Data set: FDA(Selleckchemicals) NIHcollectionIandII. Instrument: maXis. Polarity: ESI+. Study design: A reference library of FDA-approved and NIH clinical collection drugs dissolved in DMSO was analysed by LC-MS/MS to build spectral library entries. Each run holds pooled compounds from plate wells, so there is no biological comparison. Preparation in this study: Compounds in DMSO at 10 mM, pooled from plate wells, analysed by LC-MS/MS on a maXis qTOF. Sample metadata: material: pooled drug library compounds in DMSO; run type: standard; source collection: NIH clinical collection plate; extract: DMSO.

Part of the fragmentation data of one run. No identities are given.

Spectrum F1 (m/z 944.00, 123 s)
mz = { 155.03,449.37,465.83,574.80,811.18,858.61,943.99 };
intensity = { 6,5,6,5,5,6,100 };

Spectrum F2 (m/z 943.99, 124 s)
mz = { 227.61,800.62,831.70,858.70,900.72,940.44,943.99,944.39 };
intensity = { 7,6,6,7,6,7,100,5 };

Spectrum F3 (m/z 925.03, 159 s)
mz = { 235.91,247.93,341.93,342.91,451.95,453.96,565.97,566.97,677.98,712.23,790.00,797.85,825.04,904.18,916.06,921.70,921.88,922.01,922.49,923.01,923.18 };
intensity = { 2,2,2,3,2,6,3,4,4,4,17,2,2,2,2,2,2,100,3,33,3 };

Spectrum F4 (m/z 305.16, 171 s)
mz = { 62.38,76.34,109.10,171.12,192.07,213.88,219.89,221.08,230.12,233.07,247.94,255.39,257.39,270.89,281.91,282.94,286.93,303.23,304.89,305.10,305.16,305.20,305.24 };
intensity = { 5,4,4,4,4,6,3,5,3,4,4,4,5,3,3,10,3,4,4,4,100,5,3 };

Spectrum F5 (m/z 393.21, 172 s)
mz = { 107.97,149.02,167.04,218.90,226.96,243.94,252.90,253.32,311.17,328.97,333.88,349.30,349.92,353.85,365.11,368.36,383.51,393.21 };
intensity = { 6,6,6,6,5,5,6,5,4,8,7,6,7,5,6,5,7,100 };

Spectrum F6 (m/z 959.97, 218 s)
mz = { 226.95,291.15,301.18,301.21,645.32,678.25,687.68,688.09,746.65,814.60,821.26,834.04,844.17,846.72,856.71,861.72,870.22,888.83,893.73,905.79,959.97,960.22 };
intensity = { 9,8,8,6,6,7,6,7,7,6,8,6,9,7,6,8,9,7,6,7,100,6 };

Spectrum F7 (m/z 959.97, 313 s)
mz = { 101.90,135.05,186.56,302.18,626.73,650.21,662.67,683.19,740.20,753.34,800.78,820.92,823.73,824.48,853.67,856.37,866.09,869.31,878.17,906.73,909.30,938.62,959.97,960.12 };
intensity = { 13,8,9,8,9,8,8,11,10,9,8,8,9,8,8,8,9,12,9,9,12,9,100,10 };

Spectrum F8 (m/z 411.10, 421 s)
mz = { 128.96,135.00,199.38,298.90,301.15,304.16,309.53,343.90,370.32,371.16,378.29,409.37,411.00,411.09,411.32 };
intensity = { 4,4,4,3,4,5,5,4,4,7,4,3,5,100,2 };

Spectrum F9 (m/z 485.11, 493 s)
mz = { 118.84,158.96,179.02,224.07,263.13,264.79,291.17,370.90,424.48,426.77,441.31,459.84,469.26,482.31,483.30,485.11 };
intensity = { 8,7,9,7,6,7,8,7,8,8,8,8,9,9,7,100 };

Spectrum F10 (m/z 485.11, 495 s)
mz = { 153.05,209.03,216.93,288.97,301.87,320.30,366.77,373.72,377.23,427.84,430.07,463.27,465.11,465.40,470.18,477.05,482.30,482.81,485.11,485.18,485.25 };
intensity = { 3,3,4,3,3,4,3,3,3,4,3,3,3,5,3,3,3,3,100,7,5 };

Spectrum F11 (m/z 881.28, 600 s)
mz = { 128.14,132.99,135.00,158.96,172.12,216.93,218.07,226.95,242.92,268.03,286.03,288.03,366.84,397.16,431.92,471.11,472.11,473.10,474.10,475.10,475.38,476.09,499.93,517.88,526.08,582.87,760.78,794.84 };
intensity = { 4,7,5,4,25,5,5,14,4,5,6,4,6,4,4,100,31,91,12,13,5,5,4,5,5,4,4,4 };

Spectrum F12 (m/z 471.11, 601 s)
mz = { 75.53,93.43,116.05,147.98,149.55,172.12,173.12,174.12,208.08,226.95,227.97,268.03,270.98,288.04,317.06,318.49,336.93,366.90,373.66,402.80,403.46,438.27,467.79,468.32,469.24,469.32,471.11,471.33 };
intensity = { 2,3,12,2,3,26,4,3,2,2,3,2,4,2,2,3,5,2,2,2,3,3,2,4,2,4,100,10 };

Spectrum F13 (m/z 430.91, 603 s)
mz = { 99.06,131.07,156.98,158.97,172.11,201.11,226.95,227.08,227.95,294.93,320.87,362.92,377.27,428.31,431.17 };
intensity = { 6,6,6,5,8,7,100,5,13,5,11,12,7,7,23 };

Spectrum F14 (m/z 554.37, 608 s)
mz = { 46.39,55.31,117.09,166.09,216.92,226.96,279.21,293.15,298.16,299.21,352.90,353.31,362.93,366.90,418.94,420.89,471.10,488.88,518.82,519.49,523.74,540.38,543.36,551.83,551.88,552.39,554.37,554.44 };
intensity = { 7,5,6,6,7,5,6,5,8,6,11,5,6,5,6,13,6,6,5,6,5,6,5,6,6,7,100,7 };

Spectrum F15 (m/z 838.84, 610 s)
mz = { 112.10,135.00,158.96,226.95,227.96,286.51,362.93,407.87,430.91,431.90,480.78,488.13,498.90,565.86,566.89,566.95,568.90,633.63,634.88,634.94,635.88,702.88,776.35,788.85,805.86,820.06,822.69,838.55 };
intensity = { 7,7,14,100,7,9,27,6,20,8,9,8,12,8,14,8,6,7,13,8,8,13,7,8,8,8,7,8 };

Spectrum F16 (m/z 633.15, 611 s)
mz = { 158.96,226.95,227.95,233.17,243.95,294.94,351.57,353.21,362.93,363.93,430.91,431.93,467.32,467.42,468.79,498.90,532.39,551.38,566.90,567.93,598.40,624.37,624.62,631.44,633.08,633.15,633.40,633.44 };
intensity = { 14,22,3,3,3,4,4,3,18,3,22,3,3,3,3,7,4,3,9,3,3,4,3,4,3,100,7,6 };

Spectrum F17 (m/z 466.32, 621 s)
mz = { 139.01,156.07,217.10,226.95,265.96,329.19,329.24,353.27,362.92,401.30,430.92,463.78,466.32,466.41,466.54 };
intensity = { 6,6,7,15,7,8,6,7,6,8,16,9,100,7,15 };

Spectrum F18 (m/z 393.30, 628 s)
mz = { 205.02,218.08,226.87,352.81,393.05,393.21,393.30,393.38 };
intensity = { 3,4,4,4,4,4,100,4 };

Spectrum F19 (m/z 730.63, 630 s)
mz = { 90.97,158.97,200.98,216.00,226.96,242.07,251.20,252.88,265.97,282.18,286.16,289.24,298.92,301.78,352.89,393.23,393.30,394.30,395.30,422.90,430.91,431.91,525.81,526.88,692.82,730.55,730.64 };
intensity = { 7,8,6,7,14,9,8,6,6,6,7,8,13,7,8,8,100,23,9,9,7,8,4,9,8,6,5 };

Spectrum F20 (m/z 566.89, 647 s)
mz = { 106.59,150.27,158.85,158.96,216.92,224.97,226.95,227.95,230.94,231.19,259.03,292.96,294.94,362.15,362.79,362.93,363.93,425.81,430.92,431.93,432.92,441.15,496.92,500.91,533.82,563.37,564.41,566.98 };
intensity = { 7,7,8,61,7,7,100,7,8,8,8,8,37,7,8,86,12,8,78,13,7,7,7,14,7,8,7,9 };

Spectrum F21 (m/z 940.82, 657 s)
mz = { 57.52,158.97,218.92,226.69,226.95,268.84,268.95,289.93,294.98,320.88,352.98,362.93,373.18,430.91,431.91,469.92,502.93,528.92,566.89,571.89,620.79,634.88,702.89,744.43,770.86,853.60,873.79,891.96 };
intensity = { 9,13,7,9,100,9,8,9,9,7,10,19,9,22,7,9,7,7,9,8,9,17,7,7,10,9,8,8 };

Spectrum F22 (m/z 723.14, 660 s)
mz = { 158.96,199.99,200.96,205.09,213.01,226.95,228.96,243.94,270.97,335.20,352.90,362.95,376.26,430.92,442.85,447.91,464.90,566.88,612.05,719.48,719.57,720.47,721.42,721.46,721.51,723.14,723.48 };
intensity = { 16,8,9,7,8,27,8,10,9,8,5,8,8,9,7,18,5,6,9,5,8,6,9,6,13,100,7 };

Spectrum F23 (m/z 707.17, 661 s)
mz = { 158.88,158.96,226.95,227.96,265.96,267.03,294.93,359.24,362.93,371.11,371.17,373.11,409.76,412.06,430.92,447.91,485.63,498.90,499.91,505.85,517.68,527.37,566.89,570.72,641.42,641.82,705.49,707.17 };
intensity = { 3,9,17,5,3,3,5,3,7,4,3,3,4,5,20,3,4,4,3,4,3,4,4,3,4,4,9,100 };

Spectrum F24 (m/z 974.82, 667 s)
mz = { 89.74,135.00,138.05,158.96,159.97,160.97,198.03,226.95,227.95,242.93,253.17,294.93,354.88,362.93,405.89,426.26,430.92,448.98,566.88,611.30,701.42,702.86,770.84,771.85,838.84,906.84,910.97,913.81 };
intensity = { 8,8,8,14,8,9,8,100,18,9,8,26,9,34,8,8,27,8,15,8,8,10,8,12,38,8,11,8 };

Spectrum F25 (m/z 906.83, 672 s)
mz = { 68.23,130.88,158.96,217.08,226.95,228.95,243.94,263.12,270.97,294.94,362.93,364.93,412.97,422.87,430.92,498.89,566.89,634.88,635.88,651.88,702.86,703.88,709.82,739.74,770.86,771.83,777.10,838.83 };
intensity = { 9,7,29,6,100,6,6,7,6,10,24,6,6,6,28,22,13,14,6,6,31,8,6,7,15,6,7,6 };

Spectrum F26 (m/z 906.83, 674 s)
mz = { 158.96,159.96,174.95,175.96,226.95,227.06,227.96,242.93,294.94,336.94,362.93,368.87,430.91,430.98,447.50,498.90,515.89,566.89,634.87,635.88,636.89,702.86,770.85,771.86,838.84,839.84,861.27,906.85 };
intensity = { 20,9,11,9,100,10,11,20,12,11,74,9,52,17,11,24,9,38,35,22,9,21,47,10,16,9,9,10 };

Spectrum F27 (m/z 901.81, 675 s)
mz = { 68.15,90.98,135.00,158.96,226.95,294.95,306.71,311.94,352.90,362.92,383.90,429.86,430.92,450.90,498.90,500.92,566.89,582.84,595.42,634.88,654.79,694.82,702.86,762.81,770.84,800.32,833.82,897.56 };
intensity = { 8,11,9,14,100,7,8,9,8,17,8,8,15,9,13,9,32,8,8,15,8,14,24,8,16,8,8,13 };

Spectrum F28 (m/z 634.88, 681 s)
mz = { 63.30,88.33,102.64,149.01,158.96,159.97,226.95,227.96,229.77,294.95,299.12,345.57,352.89,362.93,363.93,364.93,367.12,430.63,430.92,432.91,496.83,498.90,500.91,518.90,566.90,598.40,598.88,634.87 };
intensity = { 6,6,6,7,48,9,100,12,6,15,6,7,6,69,11,8,6,7,65,12,6,12,6,7,14,6,7,11 };

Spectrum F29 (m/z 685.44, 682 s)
mz = { 62.07,117.09,158.96,208.10,208.90,226.95,261.80,267.97,270.99,302.98,327.42,378.90,393.06,401.95,420.88,430.91,447.89,463.19,510.28,510.34,584.52,619.58,621.86,648.11,673.45,683.51,685.35,685.43 };
intensity = { 5,3,4,4,5,16,4,4,5,5,5,3,4,4,4,4,4,4,4,4,4,5,4,4,5,4,4,100 };

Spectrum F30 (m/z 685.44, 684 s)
mz = { 107.96,123.09,135.06,158.96,226.95,227.95,243.94,294.93,344.25,349.19,352.90,379.93,383.14,386.98,389.25,399.14,417.95,418.88,430.92,431.91,447.90,459.08,482.75,540.82,555.39,670.44,679.45,685.44 };
intensity = { 3,4,3,8,7,4,3,3,3,3,3,3,3,3,4,3,3,3,4,3,3,3,3,4,3,3,3,100 };
